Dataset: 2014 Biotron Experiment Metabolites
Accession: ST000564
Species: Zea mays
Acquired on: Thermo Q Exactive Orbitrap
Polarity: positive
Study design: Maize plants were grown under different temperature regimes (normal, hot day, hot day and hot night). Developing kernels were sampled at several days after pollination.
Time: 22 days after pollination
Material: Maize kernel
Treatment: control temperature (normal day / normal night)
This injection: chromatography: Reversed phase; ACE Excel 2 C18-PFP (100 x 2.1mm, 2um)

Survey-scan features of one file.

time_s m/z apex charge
106 123.0558 2.3e5 -
106 81.5212 1.8e5 -
106 157.0499 8.9e4 -
107 70.0133 3.0e5 -
108 81.5212 1.6e5 -
108 214.0256 4.4e5 -
108 202.5176 1.0e5 -
109 88.5256 1.1e5 -
109 223.0310 1.8e5 -
109 370.0526 1.8e5 -
109 211.5230 9.1e4 -
110 70.0133 2.7e5 -
110 81.5213 1.6e5 -
112 70.0133 3.0e5 -
113 324.0592 9.6e4 -
114 81.5213 1.8e5 -
116 131.0536 1.5e5 -
116 127.0757 1.3e5 -
116 152.0321 3.8e5 -
116 134.5342 1.8e5 -
117 123.0264 8.4e4 -
119 290.1350 1.2e5 -
119 131.0817 1.2e5 -
119 153.0636 2.4e5 -
120 175.0241 4.8e5 -
120 276.9870 3.5e5 1
120 193.0346 3.3e5 -
120 139.0029 1.5e5 -
120 248.9916 1.5e5 -
120 255.0090 1.1e5 -
120 292.9590 1.0e5 -
120 219.9667 9.0e4 -
121 210.0610 1.3e6 -
121 129.0185 1.3e6 -
121 147.0289 7.9e5 -
121 236.9986 2.5e5 -
121 122.5106 1.7e5 -
121 146.0148 1.5e5 -
121 242.9825 1.1e5 -
121 264.9642 8.8e4 -
121 132.0659 8.8e4 -
122 291.9511 7.9e4 -
123 157.0135 2.5e5 -
123 212.0078 1.8e5 -
123 287.9804 1.2e5 -
123 211.0644 7.8e4 -
123 157.0209 3.4e5 -
123 81.5213 1.8e5 -
123 136.5079 1.7e5 -
123 290.9828 8.2e4 -
124 154.5184 1.0e6 -
124 166.0262 1.5e5 -
124 126.0553 1.3e5 -
124 155.0200 8.4e4 -
127 70.0134 3.4e5 -
127 81.5212 2.4e5 -
127 104.5239 1.3e5 -
127 364.0653 1.6e5 -
127 79.5204 1.3e5 -
128 122.0198 6.4e5 -
128 139.0504 6.2e5 1
131 120.0240 2.4e5 -
131 228.9137 9.1e4 -
132 159.0279 9.7e4 -
133 81.5212 2.0e5 -
133 137.0461 9.9e4 -
136 220.9346 9.3e4 -
136 156.0424 3.1e5 -
138 100.0334 1.4e5 -
139 81.5213 1.9e5 -
139 86.0972 1.1e6 1
140 154.0838 1.1e5 -
143 171.0627 1.2e5 -
144 118.0202 1.3e5 -
144 290.9795 2.1e5 -
145 181.0089 1.2e6 -
145 147.0127 1.1e6 -
145 119.0342 9.2e5 1
145 218.9588 8.3e5 1
145 129.0263 7.6e5 -
145 198.9720 6.1e5 -
145 213.9797 4.9e5 -
145 190.9641 4.8e5 -
145 216.9825 4.6e5 -
145 281.0249 2.9e5 1
145 298.9879 2.9e5 1
145 307.9822 2.0e5 -
145 209.0037 1.8e5 -
145 208.9743 1.2e5 -
145 254.9577 1.2e5 -
145 99.5079 1.1e5 -
145 239.9982 1.1e5 -
145 296.9895 1.0e5 -
145 224.9679 1.0e5 -
145 158.5208 9.5e4 -
145 244.0131 9.4e4 -
145 393.0338 9.0e4 -
145 231.9905 8.8e4 -
145 205.0194 8.1e4 -
145 108.5132 1.2e6 -
145 120.0212 1.2e6 -
145 141.0161 9.1e5 -
145 162.9979 8.5e5 1
145 138.0076 5.3e5 -
145 156.9810 3.0e5 -
145 183.0044 2.7e5 -
145 120.5228 1.1e5 -
145 217.9508 9.8e4 -
145 179.0131 7.8e4 -
146 198.0073 5.7e5 1
146 207.0083 2.2e5 -
146 272.9679 1.0e5 -
146 73.0293 9.7e4 -
146 147.5144 7.9e4 -
146 220.9969 7.6e5 -
146 193.0022 5.5e5 -
146 235.9612 4.8e5 -
146 365.1060 2.9e5 1
146 216.0180 1.8e5 -
146 226.9665 1.6e5 -
146 276.0111 1.2e5 -
146 215.9804 9.9e4 -
146 207.9665 2.4e5 -
146 205.0685 1.2e5 -
146 203.9899 8.4e4 -
148 81.5213 1.5e5 -
150 81.5213 1.7e5 -
151 130.0867 1.7e5 -
151 70.0134 2.6e5 -
151 157.0499 8.3e4 -
152 126.0552 1.1e5 -
154 81.5213 1.7e5 -
155 96.1599 8.2e4 -
155 141.1585 1.8e5 -
156 141.0162 9.0e4 -
157 126.0552 1.2e5 -
158 81.5212 1.7e5 -
158 108.0426 8.1e4 -
158 86.0972 1.1e6 1
158 114.0303 8.5e4 -
158 154.0839 1.1e5 -
159 79.5203 1.3e5 -
160 153.0408 3.2e5 -
161 70.0134 3.2e5 -
162 81.5212 1.7e5 -
165 70.0134 3.3e5 -
165 81.5212 1.6e5 -
166 100.0333 1.3e5 -
167 166.0726 9.4e4 -
168 81.5212 1.7e5 -
168 126.0553 1.1e5 -
169 188.0544 7.9e4 -
170 126.0552 1.0e5 -
171 88.5256 1.2e5 -
172 81.5212 1.8e5 -
173 154.9933 1.6e5 -
173 126.0552 1.0e5 -
175 102.0345 5.9e5 -
175 70.0133 3.7e5 -
175 81.5212 2.2e5 -
175 104.5238 1.5e5 -
176 170.9733 1.2e5 -
176 139.0503 1.0e5 -
179 81.5212 1.7e5 -
179 113.0351 4.2e5 -
180 267.0588 9.0e4 -
180 245.0769 1.2e5 -
181 70.0134 3.8e5 -
182 81.5212 2.2e5 -
183 157.9742 1.8e5 -
183 81.5081 7.8e4 -
184 121.0400 2.4e5 -
184 81.5212 2.2e5 -
184 139.0504 8.6e5 -
185 70.0134 3.1e5 -
186 188.0543 4.9e5 1
186 166.0727 3.5e5 1
187 81.5212 1.8e5 -
188 120.0240 2.3e5 -
188 100.0334 1.4e5 -
189 112.0398 7.8e4 -
189 81.5212 1.7e5 -
191 126.0553 9.9e4 -
192 154.9933 1.8e5 -
194 81.5212 1.8e5 -
194 70.0134 3.0e5 -
194 152.9474 1.8e5 -
196 154.9933 1.8e5 -
198 139.0504 1.6e5 -
199 139.9635 1.7e5 -
199 88.5256 1.2e5 -
201 81.5213 1.5e5 -
202 70.0134 2.6e5 -
203 139.0504 1.2e5 -
204 81.5212 1.4e5 -
205 126.0552 9.6e4 -
206 81.5213 1.7e5 -
208 70.0133 2.8e5 -
209 81.5212 1.5e5 -
209 127.0756 1.0e5 -
